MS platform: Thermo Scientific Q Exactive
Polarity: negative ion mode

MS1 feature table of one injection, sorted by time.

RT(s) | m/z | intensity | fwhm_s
747 | 165.059 | 1.5e5 | 15
747 | 99.027 | 1.5e5 | 19
747 | 230.078 | 1.1e5 | 14
747 | 171.066 | 9.9e4 | 18
747 | 287.090 | 9.4e4 | 18
747 | 95.025 | 9.3e4 | 7
747 | 244.215 | 8.1e4 | 18
747 | 168.070 | 7.9e4 | 12
747 | 273.103 | 7.2e4 | 10
747 | 72.008 | 7.0e4 | 8
748 | 120.057 | 4.0e5 | 21
748 | 121.032 | 1.8e5 | 29
748 | 453.162 | 1.7e5 | 19
748 | 174.037 | 1.1e5 | 31
748 | 214.072 | 1.1e5 | 15
748 | 108.029 | 1.0e5 | 27
748 | 433.160 | 9.6e4 | 8
748 | 147.048 | 9.0e4 | 11
748 | 168.066 | 8.5e4 | 11
750 | 74.044 | 4.2e5 | 7
750 | 221.159 | 3.6e5 | 6
750 | 186.077 | 2.9e5 | 21
750 | 167.135 | 2.3e5 | 6
750 | 211.072 | 1.7e5 | 25
750 | 564.224 | 1.6e5 | 22
750 | 373.125 | 1.5e5 | 27
750 | 378.909 | 1.2e5 | 21
750 | 327.088 | 1.2e5 | 28
750 | 201.071 | 1.0e5 | 31
750 | 89.991 | 8.6e4 | 15
750 | 372.129 | 7.1e4 | 12
750 | 181.063 | 6.8e4 | 14
750 | 368.149 | 6.2e4 | 14
751 | 118.000 | 3.9e5 | 7
751 | 479.259 | 3.5e5 | 29
751 | 183.060 | 3.4e5 | 27
751 | 212.068 | 3.1e5 | 27
751 | 105.004 | 2.9e5 | 7
751 | 219.009 | 1.8e5 | 6
751 | 377.139 | 1.7e5 | 27
